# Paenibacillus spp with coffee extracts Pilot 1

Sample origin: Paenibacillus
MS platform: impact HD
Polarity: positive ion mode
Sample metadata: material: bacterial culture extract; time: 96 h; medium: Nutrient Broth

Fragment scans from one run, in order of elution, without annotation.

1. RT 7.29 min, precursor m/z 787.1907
739.749 <44>, 764.190 <466>, 764.526 <558>, 764.860 <402>, 765.194 <186>
765.525 <87>, 765.862 <40>, 783.208 <51>, 783.539 <724>, 783.875 <1000>
784.209 <693>, 784.544 <371>, 784.878 <157>, 785.210 <63>

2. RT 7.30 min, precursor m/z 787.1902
739.752 <35>, 764.194 <467>, 764.527 <580>, 764.863 <309>, 765.194 <178>
765.530 <105>, 783.203 <63>, 783.539 <686>, 783.873 <1000>, 784.209 <686>
784.543 <400>, 784.878 <158>, 785.210 <52>

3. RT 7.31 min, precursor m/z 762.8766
117.058 <319>, 175.105 <268>, 186.100 <445>, 186.972 <209>, 313.185 <241>
438.280 <426>, 447.291 <239>, 467.813 <247>, 496.326 <301>, 519.257 <206>
554.874 <227>, 685.441 <1000>, 686.441 <263>, 700.147 <252>, 700.480 <491>
700.807 <320>, 728.493 <224>, 728.996 <281>, 737.519 <224>, 740.503 <215>
743.497 <226>, 759.520 <278>

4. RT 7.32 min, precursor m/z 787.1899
764.192 <453>, 764.526 <527>, 764.860 <318>, 765.197 <176>, 765.529 <82>
765.862 <32>, 783.205 <40>, 783.541 <697>, 783.875 <1000>, 784.210 <711>
784.544 <368>, 784.878 <137>, 785.210 <59>

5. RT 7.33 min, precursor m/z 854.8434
687.447 <95>, 764.192 <417>, 764.521 <278>, 764.863 <375>, 765.205 <164>
765.518 <104>, 783.872 <123>, 791.028 <99>, 798.215 <170>, 798.551 <193>
798.880 <168>, 812.537 <194>, 812.800 <338>, 813.041 <268>, 816.297 <198>
838.308 <127>, 838.573 <100>, 852.570 <109>, 852.832 <228>, 853.070 <264>
853.326 <169>, 854.845 <1000>

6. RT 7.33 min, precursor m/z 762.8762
102.092 <336>, 175.106 <212>, 389.244 <330>, 409.259 <187>, 438.277 <341>
438.780 <272>, 467.304 <285>, 467.804 <173>, 496.327 <312>, 519.256 <449>
554.362 <308>, 679.463 <217>, 685.436 <1000>, 686.436 <291>, 700.140 <212>
700.479 <261>, 717.735 <179>, 717.982 <173>, 728.990 <184>, 739.748 <285>
739.990 <261>, 759.515 <190>

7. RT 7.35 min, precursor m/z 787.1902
764.192 <367>, 764.527 <492>, 764.863 <345>, 765.194 <148>, 765.527 <94>
783.206 <31>, 783.540 <685>, 783.875 <1000>, 784.208 <682>, 784.543 <306>
784.877 <147>, 785.212 <44>

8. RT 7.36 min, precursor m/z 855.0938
764.191 <235>, 764.528 <482>, 764.858 <306>, 765.194 <176>, 765.529 <141>
790.780 <112>, 798.216 <181>, 798.888 <142>, 802.885 <183>, 812.543 <150>
812.797 <345>, 813.050 <315>, 813.235 <112>, 813.302 <145>, 829.560 <113>
838.314 <195>, 838.561 <131>, 838.818 <129>, 852.821 <210>, 853.077 <125>
853.323 <202>, 855.095 <1000>

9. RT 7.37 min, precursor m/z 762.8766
117.057 <272>, 254.965 <207>, 380.240 <229>, 389.242 <221>, 438.280 <282>
447.290 <239>, 467.307 <242>, 496.321 <388>, 519.255 <330>, 583.392 <270>
685.437 <1000>, 686.437 <267>, 700.147 <420>, 700.478 <520>, 700.816 <239>
737.507 <344>, 743.495 <246>, 744.245 <225>, 759.190 <236>, 759.510 <219>
759.852 <295>, 760.511 <227>

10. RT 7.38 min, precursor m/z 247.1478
80.907 <36>, 83.019 <59>, 107.026 <92>, 124.054 <1000>, 125.057 <57>
148.058 <389>, 149.062 <46>, 165.085 <103>, 166.981 <39>, 184.864 <106>

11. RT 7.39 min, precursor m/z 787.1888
764.191 <387>, 764.525 <406>, 764.863 <295>, 765.196 <115>, 765.525 <54>
783.202 <38>, 783.539 <637>, 783.873 <1000>, 784.208 <754>, 784.543 <377>
784.877 <147>, 785.214 <60>

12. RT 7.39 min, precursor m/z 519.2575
104.956 <58>, 123.083 <40>, 128.922 <26>, 176.038 <14>, 184.864 <102>
186.969 <41>, 268.971 <14>, 371.155 <18>, 378.329 <13>, 444.380 <21>
445.372 <15>, 446.395 <39>, 447.396 <23>, 517.361 <21>, 517.466 <41>
519.258 <1000>
